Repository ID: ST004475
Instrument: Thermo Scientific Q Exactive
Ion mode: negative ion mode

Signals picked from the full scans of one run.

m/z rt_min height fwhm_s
92.035 17.18 6.0e4 3
77.015 17.18 3.4e4 2
118.994 17.19 6.3e4 2
180.088 17.19 2.9e4 4
115.004 17.34 3.4e4 41
95.010 17.35 5.4e4 12
119.077 17.36 7.4e4 4
97.000 17.37 8.2e4 21
297.243 17.38 6.7e4 4
98.974 17.38 4.7e4 5
125.036 17.38 4.6e4 13
271.228 17.38 4.6e4 4
164.072 17.39 4.6e4 4
140.963 17.40 8.4e4 6
98.974 17.41 4.0e4 3
195.906 17.44 9.2e4 71
192.911 17.45 3.4e4 69
140.964 17.46 1.1e5 11
96.939 17.46 7.8e4 11
271.228 17.46 7.5e4 2
158.082 17.46 3.8e4 3
173.957 17.48 3.5e4 18
165.078 17.50 4.8e4 4
165.067 17.50 3.9e4 5
197.093 17.50 3.7e4 6
138.067 17.50 3.4e4 4
139.051 17.50 3.4e4 8
111.020 17.52 3.1e5 4
130.061 17.52 1.8e5 3
119.076 17.52 1.1e5 4
118.993 17.52 9.7e4 4
124.052 17.52 7.6e4 7
269.212 17.52 7.3e4 4
92.034 17.52 4.5e4 5
473.218 17.52 3.8e4 5
151.051 17.52 3.7e4 9
191.113 17.52 3.6e4 6
131.091 17.52 3.4e4 7
175.118 17.52 2.9e4 4
99.047 17.52 2.8e4 5
96.960 17.55 2.0e5 68
98.974 17.55 4.3e4 18
123.036 17.55 2.9e4 3
141.071 17.57 1.1e5 15
236.953 17.57 7.6e4 47
155.064 17.57 7.5e4 19
138.971 17.57 4.1e4 120
272.883 17.57 3.2e4 39
278.000 17.57 3.2e4 58
154.941 17.58 6.6e4 11
118.994 17.58 4.1e4 7
97.000 17.64 5.8e4 10
140.963 17.65 1.0e5 15
95.976 17.65 3.6e4 130
188.905 17.66 4.2e4 137
96.939 17.69 6.7e4 20
235.954 17.70 2.8e5 54
173.957 17.71 4.9e4 11
140.964 17.71 4.2e4 6
118.993 17.73 6.8e4 10
173.957 17.76 5.4e4 3
154.940 17.80 8.6e4 13
173.957 17.80 5.2e4 2
94.951 17.81 6.0e4 13
227.005 17.81 4.5e4 164
232.979 17.82 8.1e4 75
141.070 17.84 9.2e4 15
76.970 17.85 1.6e5 70
459.327 17.86 1.7e5 8
140.964 17.86 6.2e4 4
157.976 17.87 3.5e4 90
166.984 17.88 1.7e5 168
519.348 17.88 6.7e4 8
522.322 17.89 3.5e4 8
136.991 17.92 1.2e5 208
95.010 17.94 7.2e4 22
196.994 17.94 7.0e4 46
173.957 17.94 5.4e4 14
174.955 17.94 4.1e4 61
140.964 17.96 7.2e4 8
120.988 17.98 4.7e4 4
118.994 17.98 4.2e4 23
157.006 17.99 1.0e5 187
96.985 18.02 4.3e4 48
336.898 18.03 3.0e4 56
95.980 18.06 2.4e5 96
96.977 18.06 1.7e5 129
281.249 18.06 1.7e5 3
154.940 18.07 8.4e4 20
94.951 18.07 7.0e4 20
402.359 18.08 6.7e4 13
95.011 18.08 5.2e4 12
431.393 18.08 3.9e4 17
155.064 18.13 7.3e4 20
430.390 18.14 1.5e5 16
173.957 18.14 4.0e4 19
141.071 18.15 7.1e4 11
155.063 18.16 6.8e4 4
155.063 18.35 5.9e4 6
141.070 18.35 5.9e4 6
95.010 18.35 3.8e4 7
154.941 18.40 4.9e4 5
140.964 18.40 4.9e4 5
94.951 18.40 3.7e4 6
155.064 18.44 6.4e4 6
141.071 18.44 6.2e4 6
83.001 18.47 3.9e4 10
173.957 18.49 3.2e4 9
302.928 18.50 4.8e4 81
95.010 18.52 5.1e4 8
197.958 18.55 3.8e4 93
155.064 18.62 5.4e4 17
141.071 18.62 5.2e4 10
95.011 18.62 4.1e4 10
83.049 18.62 3.2e4 10
154.940 18.63 6.0e4 13
140.964 18.63 5.9e4 13
94.951 18.63 4.9e4 13
276.932 18.65 8.5e4 106
258.921 18.65 5.3e4 99
248.973 18.65 5.0e4 65
95.010 18.65 4.7e4 14
94.951 18.67 4.5e4 7
83.050 18.67 3.1e4 4
140.964 18.73 5.6e4 7
154.941 18.73 5.4e4 7
141.071 18.73 5.3e4 4
95.011 18.73 4.2e4 4
154.939 18.76 4.7e4 4
298.914 18.76 3.7e4 103
301.932 18.76 2.9e4 87
140.963 18.77 4.8e4 4
83.050 18.80 2.9e4 5
140.963 18.82 6.0e4 4
154.940 18.82 5.3e4 4
83.001 18.82 4.3e4 8
154.940 18.91 5.2e4 10
94.951 18.91 4.3e4 9
155.063 18.94 5.0e4 3
83.049 18.94 4.6e4 20
95.010 18.94 4.1e4 8
140.964 18.98 6.6e4 10
83.001 18.98 4.5e4 9
154.941 19.01 4.5e4 4
94.951 19.01 3.6e4 4
155.063 19.05 4.9e4 26
95.010 19.05 3.9e4 20
141.071 19.21 5.9e4 4
155.064 19.21 3.6e4 4
95.011 19.21 2.8e4 4
83.050 19.22 3.0e4 4
154.940 19.24 4.4e4 13
83.049 19.27 4.5e4 8
140.963 19.30 7.5e4 3
140.963 19.37 7.8e4 8
83.001 19.37 4.6e4 22
154.940 19.37 4.1e4 7
141.070 19.44 8.3e4 8
141.071 19.51 7.0e4 4
154.940 19.52 3.7e4 7
140.963 19.55 7.2e4 4
141.070 19.58 8.2e4 4
140.963 19.61 8.4e4 16
83.001 19.61 4.3e4 12
83.049 19.65 3.4e4 4
141.071 19.79 7.8e4 6
140.964 19.80 8.7e4 6
83.001 19.80 4.3e4 8
